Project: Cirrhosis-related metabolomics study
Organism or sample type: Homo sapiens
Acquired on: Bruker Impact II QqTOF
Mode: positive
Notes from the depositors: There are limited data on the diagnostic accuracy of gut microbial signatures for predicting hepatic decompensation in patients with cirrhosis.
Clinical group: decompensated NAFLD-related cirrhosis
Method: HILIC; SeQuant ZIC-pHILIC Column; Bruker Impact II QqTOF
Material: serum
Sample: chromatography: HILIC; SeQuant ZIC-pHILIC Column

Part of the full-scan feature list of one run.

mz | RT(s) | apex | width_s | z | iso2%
191.144 | 933 | 7.4e2 | 14 | - | -
125.074 | 933 | 6.3e2 | 6 | - | -
143.059 | 933 | 6.7e2 | 5 | - | -
116.075 | 935 | 5.9e2 | 3 | - | -
159.055 | 936 | 3.8e2 | 3 | - | -
217.043 | 936 | 7.5e2 | 16 | - | -
178.064 | 940 | 5.6e2 | 4 | - | -
159.056 | 940 | 3.8e2 | 5 | - | -
264.222 | 943 | 6.3e2 | 7 | - | -
315.240 | 944 | 7.5e2 | 6 | - | -
310.176 | 944 | 5.2e2 | 9 | - | -
331.154 | 946 | 6.8e2 | 18 | - | -
332.149 | 947 | 4.2e2 | 4 | - | -
217.043 | 948 | 6.1e2 | 8 | - | -
175.124 | 948 | 4.9e2 | 8 | - | -
155.979 | 951 | 5.9e2 | 11 | - | -
315.238 | 952 | 6.7e2 | 31 | - | -
81.034 | 952 | 5.5e2 | 5 | - | -
116.989 | 952 | 5.2e2 | 16 | - | -
143.059 | 954 | 5.0e2 | 13 | - | -
325.168 | 956 | 7.5e2 | 14 | - | -
264.223 | 956 | 6.1e2 | 6 | - | -
311.207 | 956 | 5.9e2 | 14 | - | -
110.075 | 956 | 5.4e2 | 16 | - | -
175.033 | 958 | 7.1e2 | 46 | - | -
295.156 | 960 | 1.7e3 | 12 | - | -
399.152 | 962 | 5.5e2 | 9 | - | -
189.140 | 964 | 1.4e3 | 13 | - | -
161.133 | 964 | 7.3e2 | 20 | - | -
191.082 | 964 | 5.1e2 | 22 | - | -
159.001 | 965 | 6.6e2 | 79 | - | -
477.278 | 967 | 1.0e3 | 16 | - | -
294.227 | 969 | 1.1e3 | 19 | - | -
358.206 | 969 | 7.4e2 | 19 | - | -
101.111 | 969 | 1.1e3 | 15 | - | -
623.381 | 969 | 7.4e2 | 14 | - | -
102.095 | 969 | 6.9e2 | 18 | - | -
332.146 | 972 | 7.1e2 | 32 | - | -
645.366 | 972 | 5.5e2 | 10 | - | -
315.207 | 972 | 9.3e2 | 11 | - | -
212.101 | 974 | 6.6e2 | 23 | - | -
125.075 | 975 | 3.8e2 | 9 | - | -
337.180 | 980 | 1.1e3 | 14 | - | -
110.076 | 980 | 6.6e2 | 6 | - | -
81.034 | 980 | 6.5e2 | 8 | - | -
550.914 | 983 | 8.0e2 | 27 | - | -
309.175 | 984 | 5.8e2 | 5 | - | -
177.012 | 984 | 5.4e2 | 7 | - | -
311.207 | 988 | 7.7e2 | 7 | - | -
279.209 | 990 | 9.1e2 | 13 | - | -
155.979 | 990 | 7.0e2 | 31 | - | -
217.044 | 993 | 6.7e2 | 25 | - | -
116.990 | 993 | 4.8e2 | 12 | - | -
311.207 | 995 | 7.0e2 | 11 | - | -
163.113 | 997 | 5.5e2 | 14 | - | -
119.095 | 997 | 5.9e2 | 6 | - | -
266.195 | 999 | 7.5e2 | 10 | - | -
190.144 | 1002 | 6.5e2 | 7 | - | -
177.013 | 1003 | 4.8e2 | 16 | - | -
116.990 | 1005 | 4.7e2 | 4 | - | -
159.002 | 1006 | 6.8e2 | 12 | - | -
274.193 | 1007 | 7.5e2 | 8 | - | -
119.093 | 1009 | 6.7e2 | 9 | - | -
217.043 | 1009 | 5.6e2 | 5 | - | -
315.237 | 1011 | 6.0e2 | 14 | - | -
264.224 | 1011 | 4.9e2 | 9 | - | -
550.913 | 1013 | 5.8e2 | 10 | - | -
177.013 | 1014 | 5.3e2 | 7 | - | -
177.066 | 1016 | 8.3e2 | 24 | - | -
349.238 | 1019 | 8.2e2 | 7 | - | -
155.979 | 1019 | 7.1e2 | 9 | - | -
393.201 | 1019 | 3.9e2 | 5 | - | -
371.219 | 1020 | 1.1e3 | 6 | - | -
175.033 | 1020 | 7.5e2 | 46 | - | -
140.073 | 1022 | 1.6e3 | 15 | - | -
292.204 | 1022 | 1.5e3 | 11 | - | -
82.030 | 1023 | 1.2e3 | 15 | - | -
130.102 | 1023 | 1.2e3 | 13 | - | -
369.078 | 1023 | 6.2e2 | 12 | - | -
404.981 | 1026 | 2.4e3 | 15 | - | -
240.973 | 1026 | 1.9e3 | 21 | - | -
636.978 | 1026 | 1.1e3 | 12 | - | -
344.991 | 1026 | 1.0e3 | 24 | - | -
781.000 | 1029 | 2.1e3 | 15 | - | -
699.002 | 1029 | 2.0e3 | 12 | - | -
896.998 | 1029 | 1.9e3 | 15 | - | -
822.009 | 1029 | 1.9e3 | 12 | - | -
179.095 | 1029 | 1.8e3 | 12 | - | -
979.003 | 1029 | 1.5e3 | 27 | - | -
262.987 | 1029 | 6.8e2 | 54 | - | -
128.958 | 1029 | 6.4e2 | 27 | - | -
465.099 | 1032 | 1.8e3 | 18 | - | -
629.107 | 1032 | 1.8e3 | 18 | - | -
624.006 | 1032 | 1.8e3 | 54 | 2 | -
547.103 | 1032 | 1.6e3 | 21 | - | -
863.008 | 1032 | 1.6e3 | 51 | - | -
706.514 | 1032 | 1.4e3 | 42 | - | -
301.093 | 1032 | 1.4e3 | 18 | - | -
986.013 | 1032 | 9.4e2 | 36 | - | -
711.114 | 1032 | 6.5e2 | 12 | - | -
986.514 | 1032 | 5.1e2 | 12 | - | -
508.995 | 1035 | 8.0e2 | 27 | - | -
916.028 | 1035 | 7.1e2 | 39 | - | -
585.004 | 1038 | 1.4e3 | 42 | - | -
943.354 | 1038 | 8.3e2 | 27 | - | -
952.021 | 1041 | 2.4e3 | 48 | - | -
948.364 | 1041 | 8.1e2 | 36 | - | -
420.000 | 1044 | 2.3e3 | 60 | - | -
919.029 | 1044 | 2.0e3 | 42 | - | -
186.983 | 1044 | 1.8e3 | 30 | - | -
893.364 | 1044 | 1.3e3 | 33 | - | -
665.510 | 1044 | 1.0e3 | 54 | - | -
104.965 | 1044 | 9.8e2 | 24 | - | -
838.697 | 1044 | 7.7e2 | 21 | 3 | -
256.993 | 1044 | 7.5e2 | 33 | - | -
104.956 | 1044 | 7.2e2 | 39 | - | -
173.989 | 1044 | 6.7e2 | 48 | - | -
83.050 | 1044 | 5.1e2 | 45 | - | -
556.018 | 1047 | 2.2e3 | 36 | - | -
947.698 | 1047 | 1.6e3 | 33 | - | -
911.521 | 1047 | 1.6e3 | 51 | - | -
838.361 | 1047 | 1.3e3 | 39 | - | -
831.011 | 1047 | 1.2e3 | 51 | - | -
1002.712 | 1047 | 1.1e3 | 39 | - | -
529.030 | 1047 | 8.1e2 | 39 | - | -
919.526 | 1047 | 7.8e2 | 33 | - | -
1003.044 | 1047 | 7.5e2 | 24 | - | -
960.534 | 1047 | 7.5e2 | 42 | - | -
811.362 | 1047 | 6.7e2 | 33 | - | -
788.699 | 1047 | 6.4e2 | 27 | - | -
783.695 | 1047 | 6.2e2 | 15 | 3 | -
201.017 | 1047 | 6.2e2 | 21 | - | -
625.996 | 1047 | 5.6e2 | 24 | - | -
843.245 | 1047 | 4.1e2 | 12 | - | -
979.705 | 1050 | 1.8e3 | 33 | - | -
920.364 | 1050 | 1.8e3 | 36 | - | -
952.525 | 1050 | 1.4e3 | 51 | 2 | -
269.129 | 1050 | 1.3e3 | 33 | - | -
980.384 | 1050 | 1.3e3 | 21 | - | -
283.020 | 1050 | 1.1e3 | 33 | - | -
888.360 | 1050 | 9.6e2 | 39 | - | -
269.217 | 1050 | 7.8e2 | 27 | - | -
433.168 | 1050 | 7.5e2 | 27 | - | -
755.515 | 1050 | 7.4e2 | 21 | - | -
597.199 | 1050 | 7.2e2 | 33 | - | -
995.017 | 1050 | 6.9e2 | 30 | - | -
514.892 | 1050 | 6.8e2 | 21 | - | -
515.311 | 1050 | 6.4e2 | 15 | - | -
611.037 | 1050 | 6.3e2 | 33 | - | -
897.703 | 1053 | 2.2e3 | 33 | 3 | -
893.032 | 1053 | 1.6e3 | 39 | - | -
865.694 | 1053 | 1.6e3 | 36 | - | -
980.038 | 1053 | 1.6e3 | 24 | - | -
1002.367 | 1053 | 1.6e3 | 36 | - | -
975.034 | 1053 | 1.5e3 | 39 | 3 | -
925.707 | 1053 | 1.1e3 | 30 | - | -
921.033 | 1053 | 1.0e3 | 39 | - | -
788.364 | 1053 | 9.8e2 | 30 | - | -
163.039 | 1053 | 8.5e2 | 39 | - | -
997.703 | 1053 | 8.3e2 | 36 | - | -
837.521 | 1053 | 7.9e2 | 45 | - | -
970.696 | 1053 | 7.0e2 | 36 | - | -
549.012 | 1053 | 6.9e2 | 42 | - | -
556.517 | 1053 | 6.0e2 | 36 | - | -
790.003 | 1053 | 5.1e2 | 39 | - | -
255.992 | 1056 | 2.4e3 | 51 | - | -
952.703 | 1056 | 1.9e3 | 24 | - | -
912.022 | 1056 | 1.7e3 | 54 | 1 | -
948.034 | 1056 | 1.6e3 | 33 | - | -
920.700 | 1056 | 1.5e3 | 36 | - | -
815.698 | 1056 | 1.2e3 | 36 | 3 | -
680.523 | 1056 | 1.1e3 | 36 | - | -
514.938 | 1056 | 9.3e2 | 18 | - | -
893.700 | 1056 | 9.1e2 | 36 | - | -
515.185 | 1056 | 9.1e2 | 30 | - | -
556.522 | 1056 | 8.9e2 | 24 | - | -
997.690 | 1056 | 8.5e2 | 36 | - | -
447.028 | 1056 | 8.0e2 | 24 | - | -
878.527 | 1056 | 7.1e2 | 39 | - | -
707.013 | 1056 | 6.8e2 | 18 | - | -
888.693 | 1056 | 5.6e2 | 45 | - | -
679.217 | 1056 | 5.1e2 | 27 | - | -
140.072 | 1056 | 5.0e2 | 24 | - | -
761.226 | 1056 | 4.9e2 | 18 | - | -
971.034 | 1056 | 4.4e2 | 24 | - | -
870.365 | 1059 | 1.8e3 | 33 | 3 | -
518.021 | 1059 | 1.5e3 | 45 | - | -
811.027 | 1059 | 1.3e3 | 27 | - | -
993.523 | 1059 | 1.2e3 | 42 | 2 | -
843.369 | 1059 | 1.2e3 | 33 | - | -
1002.698 | 1059 | 1.1e3 | 30 | - | -
866.030 | 1059 | 1.1e3 | 36 | - | -
866.362 | 1059 | 7.4e2 | 33 | - | -
337.997 | 1059 | 5.6e2 | 42 | - | -
755.022 | 1062 | 2.3e3 | 45 | - | -
205.011 | 1062 | 2.3e3 | 33 | - | -
82.037 | 1062 | 9.8e2 | 45 | - | -
861.360 | 1062 | 8.3e2 | 30 | - | -
764.035 | 1062 | 8.3e2 | 42 | - | -
915.696 | 1062 | 7.3e2 | 39 | - | -
998.030 | 1062 | 6.4e2 | 45 | - | -
870.520 | 1065 | 1.6e3 | 51 | - | -
970.362 | 1065 | 8.6e2 | 39 | - | -
943.028 | 1065 | 8.5e2 | 39 | 3 | -
708.000 | 1065 | 7.8e2 | 33 | - | -
146.024 | 1065 | 7.1e2 | 48 | - | -
228.991 | 1065 | 6.8e2 | 45 | - | -
838.689 | 1065 | 6.3e2 | 21 | - | -
976.040 | 1065 | 5.5e2 | 33 | - | -
104.984 | 1068 | 1.9e3 | 48 | - | -
747.512 | 1068 | 1.8e3 | 54 | - | -
829.518 | 1068 | 1.7e3 | 51 | - | -
706.509 | 1068 | 1.1e3 | 18 | - | -
632.017 | 1068 | 1.0e3 | 45 | - | -
165.018 | 1068 | 9.9e2 | 60 | - | -
714.521 | 1068 | 6.0e2 | 39 | - | -
788.516 | 1071 | 1.6e3 | 51 | - | -
591.004 | 1071 | 8.9e2 | 60 | - | -
128.958 | 1071 | 5.2e2 | 20 | - | -
687.009 | 1076 | 1.9e3 | 15 | - | -
769.012 | 1076 | 1.8e3 | 15 | 2 | -
728.010 | 1076 | 1.7e3 | 15 | - | -
639.001 | 1076 | 1.7e3 | 15 | - | -
810.019 | 1076 | 1.6e3 | 12 | - | -
851.020 | 1076 | 1.3e3 | 12 | - | -
844.520 | 1076 | 8.4e2 | 15 | - | -
740.000 | 1076 | 7.7e2 | 24 | - | -
646.009 | 1079 | 2.2e3 | 15 | - | -
878.000 | 1079 | 8.7e2 | 18 | - | -
926.995 | 1082 | 2.1e3 | 15 | - | -
941.005 | 1082 | 1.6e3 | 18 | - | -
811.002 | 1082 | 1.2e3 | 12 | - | -
721.986 | 1082 | 1.1e3 | 12 | - | -
687.994 | 1082 | 9.4e2 | 15 | - | -
736.985 | 1082 | 8.3e2 | 15 | - | -
352.967 | 1085 | 1.8e3 | 30 | - | -
874.981 | 1085 | 1.7e3 | 15 | 1 | -
830.972 | 1085 | 1.2e3 | 18 | - | -
729.980 | 1085 | 9.5e2 | 12 | - | -
811.984 | 1085 | 8.0e2 | 15 | - | -
804.977 | 1085 | 5.6e2 | 18 | - | -
778.962 | 1088 | 2.4e3 | 21 | - | -
666.967 | 1088 | 1.7e3 | 18 | - | -
942.974 | 1088 | 1.4e3 | 15 | - | -
420.954 | 1088 | 1.0e3 | 22 | - | -
272.959 | 1088 | 7.2e2 | 31 | - | -
912.981 | 1088 | 7.2e2 | 15 | - | -
785.971 | 1088 | 5.9e2 | 12 | - | -
644.942 | 1091 | 2.3e3 | 22 | - | -
584.962 | 1091 | 2.3e3 | 18 | - | -
188.959 | 1091 | 2.0e3 | 32 | - | -
726.945 | 1091 | 1.6e3 | 18 | - | -
748.969 | 1091 | 1.5e3 | 21 | - | -
502.958 | 1091 | 1.5e3 | 28 | - | -
846.948 | 1091 | 1.3e3 | 12 | - | -
808.950 | 1091 | 1.1e3 | 18 | - | -
862.930 | 1091 | 8.1e2 | 12 | - | -
219.954 | 1091 | 6.1e2 | 29 | - | -
220.947 | 1094 | 2.3e3 | 28 | - | -
712.929 | 1094 | 1.6e3 | 16 | 1 | -
106.954 | 1094 | 1.5e3 | 28 | - | -
482.933 | 1094 | 1.2e3 | 19 | - | -
660.915 | 1094 | 1.0e3 | 21 | - | -
876.939 | 1094 | 9.5e2 | 18 | - | -
742.915 | 1094 | 6.5e2 | 13 | - | -
256.947 | 1094 | 6.4e2 | 22 | - | -
175.125 | 1094 | 6.3e2 | 15 | - | -
398.931 | 1097 | 2.1e3 | 26 | - | -
518.932 | 1097 | 2.0e3 | 25 | - | -
682.939 | 1097 | 1.4e3 | 22 | - | -
436.928 | 1097 | 1.2e3 | 23 | - | -
496.908 | 1097 | 1.1e3 | 23 | - | -
616.909 | 1097 | 1.0e3 | 21 | - | -
288.935 | 1097 | 9.7e2 | 23 | - | -
550.919 | 1097 | 8.4e2 | 19 | - | -
632.924 | 1097 | 8.2e2 | 20 | - | -
728.908 | 1097 | 7.2e2 | 13 | - | -
630.925 | 1100 | 2.4e3 | 21 | - | -
534.905 | 1100 | 1.9e3 | 17 | - | -
600.938 | 1100 | 1.8e3 | 19 | - | -
368.941 | 1100 | 1.8e3 | 28 | - | -
204.933 | 1100 | 1.6e3 | 27 | - | -
578.910 | 1100 | 1.4e3 | 21 | - | -
400.928 | 1100 | 7.6e2 | 23 | - | -
536.906 | 1100 | 5.2e2 | 13 | - | -
302.912 | 1103 | 2.3e3 | 20 | - | -
564.895 | 1103 | 1.5e3 | 23 | - | -
124.927 | 1103 | 1.2e3 | 22 | - | -
646.900 | 1103 | 1.1e3 | 20 | - | -
272.921 | 1103 | 1.0e3 | 22 | - | -
318.927 | 1103 | 1.0e3 | 29 | - | -
482.892 | 1103 | 9.0e2 | 19 | - | -
304.909 | 1103 | 8.6e2 | 19 | - | -
468.916 | 1103 | 7.0e2 | 22 | - | -
504.915 | 1103 | 4.7e2 | 13 | - | -
318.923 | 1105 | 1.0e3 | 17 | - | -
302.910 | 1107 | 2.0e3 | 23 | - | -
452.902 | 1107 | 1.1e3 | 16 | - | -
384.917 | 1107 | 1.1e3 | 19 | - | -
550.882 | 1107 | 8.9e2 | 15 | - | -
288.896 | 1107 | 8.3e2 | 15 | - | -
520.891 | 1107 | 5.8e2 | 14 | - | -
468.877 | 1107 | 4.8e2 | 9 | - | -
220.908 | 1108 | 8.7e2 | 17 | - | -
566.892 | 1108 | 4.5e2 | 7 | - | -
580.867 | 1108 | 4.3e2 | 10 | - | -
236.920 | 1110 | 6.0e2 | 13 | - | -
376.938 | 1110 | 5.1e2 | 16 | - | -
566.852 | 1110 | 4.4e2 | 7 | - | -
318.884 | 1111 | 7.7e2 | 10 | - | -
630.934 | 1111 | 5.6e2 | 4 | - | -
114.070 | 1111 | 5.1e2 | 8 | - | -
332.901 | 1111 | 7.2e2 | 16 | - | -
156.047 | 1111 | 2.0e3 | 48 | - | -
175.124 | 1113 | 4.3e2 | 5 | - | -
82.029 | 1114 | 5.3e2 | 5 | - | -
288.893 | 1115 | 5.1e2 | 4 | - | -
376.939 | 1115 | 4.2e2 | 3 | - | -
270.960 | 1118 | 5.9e2 | 6 | - | -
106.954 | 1119 | 5.9e2 | 9 | - | -
277.019 | 1120 | 4.5e2 | 3 | - | -
173.990 | 1121 | 4.3e2 | 2 | - | -
175.124 | 1122 | 5.4e2 | 5 | - | -
90.981 | 1122 | 4.7e2 | 4 | - | -
277.020 | 1125 | 7.3e2 | 12 | - | -
73.068 | 1125 | 3.6e2 | 4 | - | -
311.206 | 1128 | 5.7e2 | 15 | - | -
217.043 | 1128 | 5.0e2 | 11 | - | -
315.238 | 1130 | 4.9e2 | 1 | - | -
159.001 | 1131 | 5.8e2 | 8 | - | -
116.990 | 1134 | 6.5e2 | 3 | - | -
90.980 | 1136 | 4.7e2 | 8 | - | -
175.033 | 1139 | 8.2e2 | 61 | - | -
73.068 | 1140 | 5.3e2 | 5 | - | -
173.990 | 1143 | 7.4e2 | 9 | - | -
136.945 | 1144 | 4.3e2 | 3 | - | -
187.000 | 1145 | 4.1e2 | 3 | - | -
116.990 | 1147 | 4.8e2 | 3 | - | -
159.001 | 1150 | 7.1e2 | 17 | - | -
277.020 | 1151 | 7.1e2 | 9 | - | -
311.207 | 1153 | 6.8e2 | 22 | - | -
217.043 | 1153 | 5.8e2 | 7 | - | -
329.216 | 1155 | 4.2e2 | 4 | - | -
311.206 | 1157 | 8.3e2 | 15 | - | -
116.990 | 1158 | 5.0e2 | 6 | - | -
159.001 | 1158 | 7.2e2 | 8 | - | -
217.043 | 1160 | 6.4e2 | 11 | - | -
177.012 | 1161 | 5.5e2 | 4 | - | -
277.020 | 1161 | 6.2e2 | 18 | - | -
155.979 | 1164 | 9.0e2 | 48 | - | -
173.990 | 1164 | 6.8e2 | 4 | - | -
140.073 | 1165 | 1.1e3 | 42 | - | -
116.990 | 1169 | 5.8e2 | 11 | - | -
217.044 | 1170 | 5.8e2 | 5 | - | -
159.001 | 1171 | 7.5e2 | 42 | - | -
329.217 | 1171 | 3.8e2 | 4 | - | -
163.024 | 1172 | 5.1e2 | 2 | - | -
90.981 | 1176 | 4.1e2 | 1 | - | -
246.213 | 1179 | 7.8e2 | 16 | - | -
177.012 | 1179 | 6.6e2 | 20 | - | -
73.068 | 1180 | 5.4e2 | 5 | - | -
217.044 | 1183 | 5.8e2 | 7 | - | -
235.054 | 1183 | 4.1e2 | 3 | - | -
173.990 | 1183 | 5.0e2 | 3 | - | -
82.030 | 1183 | 1.1e3 | 6 | - | -
116.990 | 1183 | 7.0e2 | 5 | - | -
305.973 | 1183 | 4.5e2 | 2 | - | -
315.236 | 1186 | 4.9e2 | 5 | - | -
277.018 | 1187 | 8.3e2 | 12 | - | -
217.044 | 1187 | 7.2e2 | 4 | - | -
177.012 | 1188 | 5.9e2 | 9 | - | -
315.240 | 1192 | 5.4e2 | 5 | - | -
246.212 | 1192 | 8.6e2 | 25 | - | -
116.990 | 1192 | 6.9e2 | 28 | - | -
277.019 | 1194 | 5.2e2 | 4 | - | -
177.012 | 1200 | 4.7e2 | 4 | - | -
277.019 | 1202 | 6.2e2 | 7 | - | -
177.012 | 1206 | 6.1e2 | 6 | - | -
125.075 | 1211 | 5.9e2 | 3 | - | -
315.238 | 1212 | 6.1e2 | 6 | - | -
305.971 | 1214 | 6.2e2 | 3 | - | -
219.060 | 1214 | 4.4e2 | 3 | - | -
305.974 | 1215 | 5.5e2 | 3 | - | -
159.001 | 1217 | 7.7e2 | 11 | - | -
329.218 | 1217 | 5.6e2 | 18 | - | -
217.044 | 1217 | 6.7e2 | 29 | - | -
246.211 | 1217 | 6.2e2 | 12 | - | -
73.068 | 1217 | 5.9e2 | 1 | - | -
163.024 | 1217 | 4.2e2 | 3 | - | -
277.020 | 1222 | 5.4e2 | 5 | - | -
177.013 | 1223 | 6.3e2 | 7 | - | -
277.021 | 1226 | 6.6e2 | 8 | - | -
235.054 | 1226 | 5.2e2 | 5 | - | -
132.106 | 1226 | 3.9e2 | 2 | - | -
329.218 | 1228 | 5.6e2 | 9 | - | -
175.033 | 1230 | 9.3e2 | 5 | - | -
116.990 | 1232 | 7.7e2 | 13 | - | -
305.972 | 1233 | 6.8e2 | 11 | - | -
329.215 | 1233 | 5.3e2 | 4 | - | -
277.019 | 1236 | 5.7e2 | 3 | - | -
